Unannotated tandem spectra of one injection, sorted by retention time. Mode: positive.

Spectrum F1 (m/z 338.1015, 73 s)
(113.9640,464) (123.9585,464) (179.0032,1000) (182.7843,512) (202.9217,683) (213.1294,512) (224.1231,585) (308.0165,512)

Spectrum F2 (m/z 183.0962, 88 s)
(97.0655,51) (97.9670,158) (110.9071,42) (111.0411,42) (111.9702,46) (113.9604,67) (119.0840,40) (120.9662,44) (121.0646,38) (123.0364,48) (139.0652,44) (141.9600,83) (142.9618,75) (143.9548,69) (151.0363,51) (159.9716,81) (165.0882,81) (181.0784,44) (183.0995,1000)

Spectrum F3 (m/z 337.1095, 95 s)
(181.0827,162) (182.0887,53) (183.0961,61) (234.0590,61) (275.0667,51) (337.1050,1000)

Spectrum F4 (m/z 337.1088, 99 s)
(181.0884,105) (182.0965,38) (204.9458,38) (211.9929,44) (255.8413,38) (262.9498,42) (291.1116,38) (317.9523,48) (335.2404,38) (337.1042,1000)

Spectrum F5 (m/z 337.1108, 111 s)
(114.9508,1000) (159.0817,731) (206.0573,769) (250.8760,769) (316.8684,808)

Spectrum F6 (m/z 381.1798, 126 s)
(141.0687,92) (172.1068,96) (205.0726,52) (207.1003,92) (208.0169,76) (223.0845,64) (228.0810,76) (233.0704,1000) (234.0732,84) (235.1642,88) (251.0785,299) (252.1057,96) (277.0353,88) (309.0498,80) (327.0767,88) (335.1767,131) (343.0796,76) (343.1165,80) (345.0923,84) (352.8480,88)

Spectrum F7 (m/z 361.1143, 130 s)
(105.0332,251) (111.9817,72) (121.0253,69) (127.0342,86) (135.0814,72) (137.0550,69) (140.0509,69) (153.0548,217) (155.0724,161) (163.0749,220) (168.0465,79) (171.0989,155) (177.0718,72) (179.0759,82) (181.0496,1000) (182.0533,333) (185.0840,134) (199.0594,131) (205.1109,69) (208.0381,76) (208.0963,203) (209.0991,103) (221.0469,79) (231.0028,93) (271.0935,72) (313.1035,72) (325.0894,93) (343.1019,127)

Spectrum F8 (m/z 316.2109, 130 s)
(102.0929,86) (105.0333,227) (106.0402,86) (133.0327,125) (135.0444,74) (149.0600,531) (153.0203,137) (171.0990,1000) (174.0345,82) (184.0469,78) (185.0814,168) (186.0808,82) (193.0526,94) (197.0777,148) (223.1150,74) (235.0911,74) (251.0830,51) (263.0945,180) (281.1010,59) (289.0934,74) (293.9851,86) (316.2139,309)

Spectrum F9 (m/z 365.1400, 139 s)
(113.0699,55) (169.0660,58) (243.0953,102) (275.2610,52) (281.0905,60) (314.1244,55) (332.7043,52) (365.1354,1000)

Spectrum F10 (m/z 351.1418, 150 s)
(107.0468,60) (129.0588,78) (151.0383,54) (160.0988,72) (160.9628,57) (167.1404,75) (187.0990,60) (205.1534,60) (206.0800,78) (222.0440,57) (250.0672,78) (261.0958,69) (268.0648,69) (279.1237,75) (291.0910,78) (307.9496,72) (332.1313,78) (349.1649,60) (349.2065,51) (349.2551,75) (351.1410,1000)

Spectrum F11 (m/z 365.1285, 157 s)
(137.0597,913) (164.1111,956) (181.0491,913) (187.0421,956) (194.1134,609) (199.0712,913) (225.1127,869) (244.0953,913) (251.1281,869) (255.1200,826) (268.1498,869) (288.1274,869) (318.1155,1000)

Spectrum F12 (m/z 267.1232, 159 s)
(115.0543,42) (116.0625,44) (129.0679,34) (159.0806,31) (173.0570,32) (187.0745,59) (189.0929,37) (219.1027,31) (221.1153,36) (231.1009,33) (249.1130,1000) (250.1165,146) (265.1399,45)

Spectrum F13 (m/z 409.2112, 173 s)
(113.0279,52) (129.0236,95) (131.0373,214) (131.0884,62) (147.0328,126) (149.0487,83) (157.0550,48) (163.1295,48) (167.0629,52) (175.0631,105) (185.1129,83) (193.0783,52) (217.0528,52) (219.2299,50) (237.0985,98) (246.0781,57) (247.0851,1000) (247.2146,62) (248.0866,193) (249.0941,55) (261.1476,48) (265.0966,421) (266.1101,55) (315.0980,52) (328.1069,57) (363.2069,131) (364.2098,48) (409.2094,76)

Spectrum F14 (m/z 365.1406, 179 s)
(113.0255,86) (119.0842,66) (147.0290,76) (162.9870,66) (175.0613,69) (182.1339,83) (185.1190,76) (196.1197,76) (219.1001,76) (235.0637,66) (236.1388,163) (243.1052,69) (286.1158,69) (306.6878,83) (333.1357,73) (349.2232,66) (363.1794,52) (365.1353,1000)

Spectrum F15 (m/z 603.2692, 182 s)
(110.0378,46) (125.0599,42) (135.1137,42) (165.0522,48) (189.0240,42) (191.0714,42) (209.0484,195) (211.0906,42) (227.0580,258) (228.0579,63) (231.0592,82) (232.0979,44) (245.0681,328) (247.0706,78) (263.0820,227) (264.0829,53) (265.1343,59) (269.0881,46) (333.1345,69) (347.1348,42) (365.1382,90) (412.1922,46) (415.1634,1000) (416.1692,296) (417.1705,57) (419.1511,53) (433.1648,84) (589.3477,44)

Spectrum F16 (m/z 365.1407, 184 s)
(129.0543,731) (149.0222,731) (173.1176,731) (177.0716,808) (183.0232,731) (185.1116,500) (202.0923,731) (206.1285,808) (217.0859,769) (236.9724,846) (243.1003,769) (244.1090,538) (255.1769,1000) (282.0879,731) (286.9708,846) (291.0876,769) (292.2047,846) (302.1126,808) (328.2297,808) (332.1930,731) (346.1907,731) (349.1936,731) (363.0980,885) (363.1857,538) (363.2913,961)

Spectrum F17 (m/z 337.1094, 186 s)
(109.0534,766) (111.0767,667) (116.9782,700) (121.1017,700) (125.0942,700) (235.1304,667) (262.1409,1000) (265.1432,633) (281.0536,700) (285.1447,633) (293.1366,667) (320.1467,667) (335.1303,600) (335.1848,1000)

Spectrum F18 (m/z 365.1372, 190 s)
(101.0605,62) (105.0730,62) (145.0517,75) (146.0375,68) (151.0411,72) (165.0802,62) (168.0747,72) (198.0316,62) (201.0817,62) (275.0432,62) (283.0805,68) (304.1826,65) (313.1173,62) (318.9313,68) (348.1801,62) (363.1267,49) (363.1748,186) (363.2051,75) (365.1349,1000)

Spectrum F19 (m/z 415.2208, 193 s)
(125.0564,42) (135.1160,44) (139.8316,39) (151.1144,44) (163.0709,68) (166.0831,37) (167.0708,64) (175.0298,56) (189.1442,48) (205.1281,91) (206.0886,60) (221.1526,44) (233.0770,1000) (234.0812,158) (234.1408,37) (235.1000,41) (245.0434,42) (258.1699,37) (297.1500,62) (311.1201,33) (328.1073,44) (339.0954,42) (356.1344,41) (379.2537,39) (387.1512,58) (413.1176,33) (413.1829,42)

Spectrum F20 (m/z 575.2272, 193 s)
(91.0541,56) (105.0343,65) (139.0452,83) (181.0499,56) (203.1423,56) (208.0627,56) (233.0758,122) (238.1277,59) (241.1377,77) (249.0436,68) (259.0503,62) (353.1915,56) (363.0448,56) (364.0407,62) (364.1786,71) (365.1349,1000) (366.1376,225) (381.0444,95) (391.1981,56) (392.1700,68) (428.1340,59) (458.1807,59) (470.1871,71) (473.1449,68) (489.5717,59) (497.9701,71) (511.5848,65) (532.1448,45)

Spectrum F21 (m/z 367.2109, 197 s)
(118.0429,65) (134.9750,56) (138.0599,77) (143.1091,59) (145.0469,80) (185.1190,65) (195.0975,162) (205.1249,65) (208.1085,65) (222.1210,68) (251.1274,286) (265.1367,56) (288.1102,59) (291.1537,65) (300.0048,59) (309.1630,91) (309.2196,41) (310.1651,50) (313.1383,56) (320.1147,68) (335.1309,56) (347.2050,59) (348.9149,59) (365.0570,65) (365.1360,1000) (365.1925,245) (365.2257,177) (367.2076,705)

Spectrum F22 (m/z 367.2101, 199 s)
(125.0921,56) (132.9845,62) (183.1120,56) (195.1006,56) (208.1115,67) (213.1146,65) (215.1511,59) (232.1161,85) (245.1431,62) (251.1261,252) (252.1300,44) (266.9984,67) (281.1321,44) (297.1090,59) (309.1668,164) (310.1692,73) (331.1847,97) (335.0911,85) (349.1759,44) (349.2049,70) (351.1880,65) (365.1355,1000) (365.1901,120) (367.2071,592)

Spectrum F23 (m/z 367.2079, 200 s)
(97.9903,72) (105.0654,59) (132.1055,81) (142.0077,62) (145.0973,62) (149.0976,69) (179.0787,72) (185.1138,62) (191.0632,62) (215.0345,66) (225.1016,66) (230.0488,69) (234.1329,84) (248.0436,69) (251.1216,150) (268.0683,81) (281.1171,69) (303.1884,59) (305.1441,66) (309.1620,119) (329.0300,72) (331.1793,72) (335.1819,66) (341.1415,66) (351.1768,78) (365.1350,1000) (365.1913,119) (367.2065,272)

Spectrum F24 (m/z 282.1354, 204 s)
(105.0689,105) (107.0493,286) (123.0656,70) (124.0734,73) (133.0670,188) (142.9902,70) (147.0821,73) (161.0965,73) (165.0981,94) (165.1262,70) (167.1481,70) (176.0831,73) (177.0885,87) (187.0746,70) (187.1124,105) (191.0694,73) (211.0816,80) (212.0796,70) (217.0742,80) (223.0939,1000) (224.0977,101) (227.1297,73) (229.1269,70) (237.1561,70) (240.2339,73) (247.1612,73) (262.1391,244) (267.1834,77)

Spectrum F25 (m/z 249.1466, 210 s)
(95.0817,86) (123.0833,75) (132.9042,97) (159.0766,72) (165.0879,86) (173.0444,72) (174.0711,68) (185.0839,68) (230.1965,82) (231.0963,68) (249.1449,1000)

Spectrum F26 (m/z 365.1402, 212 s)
(135.0837,51) (201.0818,48) (217.1358,46) (218.0655,48) (221.1621,48) (223.0950,101) (225.1071,51) (227.9878,46) (232.1009,51) (243.0898,48) (249.0779,58) (249.1438,58) (251.0839,46) (251.9952,46) (265.1401,46) (285.9547,58) (289.1913,56) (291.2065,68) (309.1371,53) (309.2105,56) (310.1762,51) (340.1324,48) (355.1135,34) (363.1776,82) (363.2164,82) (365.1352,1000)

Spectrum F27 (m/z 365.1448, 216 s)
(119.0495,500) (121.0646,500) (167.0684,432) (188.0657,432) (197.1206,523) (207.0087,432) (223.0940,432) (224.1405,432) (225.1030,591) (228.1289,500) (252.9396,455) (279.0840,432) (289.1743,477) (298.0967,455) (322.0600,432) (334.1781,523) (349.0822,432) (363.1765,1000) (363.2132,591)

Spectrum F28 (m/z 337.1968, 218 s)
(109.1032,368) (112.9895,279) (141.1843,382) (149.0634,279) (154.0762,279) (196.0723,279) (229.0666,279) (249.1530,323) (283.0803,338) (283.2008,279) (335.1825,1000) (337.1972,720)

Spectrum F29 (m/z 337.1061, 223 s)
(107.0509,60) (136.1208,72) (153.0956,72) (190.1244,57) (225.1776,72) (233.9674,69) (244.0703,69) (277.1840,72) (279.0906,75) (293.0380,57) (335.0546,57) (335.1338,72) (335.1841,391) (335.2475,63) (337.1046,1000)

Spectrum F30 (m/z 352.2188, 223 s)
(93.0704,127) (137.0549,139) (142.0716,139) (159.0992,121) (169.0892,121) (211.1323,127) (246.0872,127) (260.0368,114) (282.0311,121) (303.0775,145) (323.1062,127) (350.2004,362) (352.2172,1000)

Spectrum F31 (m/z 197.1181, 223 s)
(91.0544,412) (106.9912,51) (129.0656,54) (139.0756,51) (155.0162,1000) (158.0005,56) (160.0240,44) (167.0427,49) (177.1060,91)

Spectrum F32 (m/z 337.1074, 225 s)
(127.0743,82) (141.1158,60) (169.1072,91) (179.1092,60) (237.0627,91) (259.0917,72) (295.7053,66) (311.9923,66) (317.1830,60) (335.0361,79) (335.1809,484) (337.1054,1000)

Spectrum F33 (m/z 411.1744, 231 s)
(93.0704,35) (105.0669,37) (125.0975,35) (151.1095,35) (177.0901,34) (181.0474,35) (183.0689,37) (195.1029,40) (201.0338,32) (217.0830,1000) (217.1270,32) (218.0868,119) (223.0792,113) (223.1504,48) (226.0825,47) (271.1138,35) (284.2224,45) (305.0712,32) (308.1450,39) (311.1223,40) (317.2116,32) (351.1379,79) (355.0996,43) (359.2629,35) (366.0933,39) (373.2104,47) (374.2101,35) (409.2507,97)

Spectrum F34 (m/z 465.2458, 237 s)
(109.0679,55) (109.1032,46) (125.0986,48) (164.9703,57) (199.1551,46) (209.0847,60) (223.1028,55) (225.1176,34) (227.0909,50) (227.1259,1000) (228.1292,217) (251.1267,73) (261.1097,536) (262.1157,178) (291.1927,50) (295.1552,66) (347.0271,46) (375.0450,48) (383.1781,48) (395.2112,46) (415.1680,46) (425.1114,43) (462.2237,53) (463.0747,50) (463.2288,48) (463.2663,62) (463.3229,48) (465.2417,117)

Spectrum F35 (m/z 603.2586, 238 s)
(92.0585,77) (95.0875,77) (113.9383,73) (116.9997,80) (144.0788,95) (175.0719,77) (193.0690,84) (223.1771,80) (233.1439,73) (235.0937,51) (244.1230,69) (259.1623,99) (261.1116,354) (262.1104,135) (299.1721,73) (362.0985,88) (365.1342,1000) (366.1400,274) (368.8908,69) (391.0619,58) (451.9292,77) (515.6265,77) (526.9794,73) (537.1787,91) (589.8688,73)

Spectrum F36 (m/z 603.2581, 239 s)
(93.0761,97) (105.0302,65) (113.0952,79) (129.0724,86) (160.9869,69) (210.0894,69) (261.1071,503) (262.1068,90) (263.1205,76) (267.1607,76) (273.0520,72) (284.1754,76) (306.1588,79) (311.1973,100) (313.1032,86) (337.0883,76) (354.1673,69) (362.7268,100) (363.1738,93) (365.1352,1000) (366.1397,352) (367.1421,197) (378.1007,72) (385.1227,69) (387.1471,103) (395.7175,76) (447.1657,69) (552.1190,90)

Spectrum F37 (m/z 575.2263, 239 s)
(131.0860,83) (137.0572,79) (155.0823,87) (157.0843,83) (178.0757,94) (183.1012,87) (209.1538,83) (213.9861,75) (223.1504,79) (230.1030,87) (261.1106,527) (262.1127,110) (283.1875,79) (307.1511,79) (325.1823,79) (333.2047,87) (337.1047,1000) (337.1577,102) (337.1962,106) (338.1076,343) (357.8887,106) (358.0869,154) (379.1995,91) (417.0825,91) (421.1564,122) (425.1873,91) (446.9765,79) (531.1617,79)

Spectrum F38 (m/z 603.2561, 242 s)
(125.0897,73) (139.0732,66) (145.0732,66) (181.1237,66) (191.1124,76) (197.0116,73) (203.0741,90) (209.1452,66) (256.1049,69) (261.0347,80) (261.1104,312) (262.1096,111) (269.1074,66) (278.0783,66) (299.0790,73) (305.0500,90) (323.9392,90) (365.1347,1000) (365.1946,80) (366.1369,201) (369.2173,62) (385.1085,87) (408.9287,69) (486.7995,87) (535.3303,69) (544.6415,66) (551.3435,66) (577.5431,66)

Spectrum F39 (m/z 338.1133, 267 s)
(115.0553,769) (125.0930,731) (221.0794,731) (242.0928,1000) (277.1379,769) (279.0609,769) (303.2162,731) (323.0886,923) (336.2204,808)

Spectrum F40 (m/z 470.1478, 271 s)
(96.0866,119) (99.0460,113) (131.0837,141) (145.1020,113) (164.0803,119) (191.0741,113) (197.1317,113) (219.1236,124) (223.1059,107) (227.1269,130) (279.2035,130) (295.2133,136) (298.1447,119) (339.0038,119) (343.1750,141) (427.1760,107) (453.3504,107) (457.2108,124) (457.2406,141) (460.2128,164) (467.2128,113) (467.3085,119) (470.1485,1000)

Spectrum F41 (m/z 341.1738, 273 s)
(105.0348,93) (107.0509,34) (163.0738,104) (163.1013,32) (173.0985,30) (183.1783,39) (231.9857,30) (240.2322,1000) (241.2358,128) (265.1788,32) (291.1917,53) (325.2002,32) (339.1042,41)

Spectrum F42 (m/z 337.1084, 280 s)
(152.1010,53) (161.0954,37) (169.0841,53) (201.0423,44) (249.1156,42) (267.1738,44) (269.0718,53) (281.0571,44) (293.1640,46) (301.1791,48) (335.2194,202) (337.1034,1000)

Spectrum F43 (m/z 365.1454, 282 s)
(107.0838,1000) (143.0640,769) (143.0854,885) (151.1120,923) (161.0966,923) (241.0081,1000) (243.0997,577) (252.1308,731) (276.1126,885) (291.2098,769) (294.1044,654) (312.1225,885)

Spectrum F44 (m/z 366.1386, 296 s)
(106.0392,264) (139.1179,230) (165.0292,253) (207.0946,264) (249.1501,264) (260.1363,218) (277.2305,230) (325.6667,287) (366.1406,1000)

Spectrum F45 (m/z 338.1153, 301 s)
(97.9667,741) (141.9556,815) (151.0925,741) (207.1375,741) (241.9288,741) (249.1658,778) (257.2487,741) (274.1308,815) (279.1306,778) (296.0887,741) (302.9773,815) (322.1136,1000)

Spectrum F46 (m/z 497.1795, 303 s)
(121.0998,53) (135.0813,56) (139.0757,58) (143.1139,82) (163.0811,61) (165.0866,53) (177.1060,76) (195.1049,58) (209.1129,117) (209.1597,56) (215.1569,58) (215.1832,56) (261.1096,47) (324.1685,56) (337.1176,58) (363.1739,70) (396.2280,56) (412.1719,67) (412.8544,56) (437.4610,61) (445.3011,56) (463.3031,53) (463.3489,58) (494.2636,56) (495.2859,70) (497.1772,1000)

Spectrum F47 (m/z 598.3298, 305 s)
(117.0708,247) (177.0902,259) (227.0552,224) (227.1239,212) (231.0874,259) (261.1121,224) (265.1240,247) (286.9575,318) (292.1471,235) (295.2033,235) (305.1233,283) (311.2241,224) (327.2221,235) (330.0117,224) (357.1859,271) (391.2376,271) (417.2452,224) (436.1274,247) (451.1606,235) (533.1271,235) (545.3384,247) (545.3782,259) (570.3467,224) (583.3240,212) (595.3451,542) (596.2653,271) (596.3483,353) (598.3281,1000)

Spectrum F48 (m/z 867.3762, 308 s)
(437.1917,40) (453.1664,1000) (454.1699,232) (455.1667,117) (637.0757,33)

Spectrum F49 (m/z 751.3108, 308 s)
(119.0843,31) (120.0648,32) (215.0491,34) (227.1301,55) (303.1181,47) (335.1822,31) (337.2360,81) (338.1078,116) (360.1606,38) (379.2037,37) (434.1947,35) (435.2310,32) (437.1917,1000) (438.1953,286) (439.2016,93) (592.2039,32) (604.2147,40) (645.5039,32) (646.3730,31)

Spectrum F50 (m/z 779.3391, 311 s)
(99.0440,88) (131.0837,68) (155.0823,68) (232.0948,78) (233.0681,68) (273.2097,81) (274.1570,78) (303.1162,68) (318.1010,71) (320.1432,85) (337.1066,71) (365.1695,75) (366.1998,119) (367.1552,75) (377.1233,64) (381.0951,71) (435.2183,78) (437.1914,1000) (438.1945,336) (439.1956,156) (457.3342,64) (479.3319,81) (481.2927,68) (486.9138,75) (575.7626,78) (625.3270,78) (693.1941,78) (730.4225,71)

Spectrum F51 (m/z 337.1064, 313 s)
(195.0939,50) (229.1061,45) (255.0914,52) (259.1640,31) (268.0359,45) (271.1207,48) (276.2033,50) (297.0681,45) (308.9346,55) (313.0719,45) (335.1796,38) (335.2194,636) (337.1025,1000)

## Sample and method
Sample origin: Homo sapiens
Mass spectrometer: maXis
Study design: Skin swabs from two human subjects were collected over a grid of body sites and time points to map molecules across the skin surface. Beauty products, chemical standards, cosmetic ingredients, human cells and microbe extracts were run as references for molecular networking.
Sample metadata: material: skin swab
Dataset: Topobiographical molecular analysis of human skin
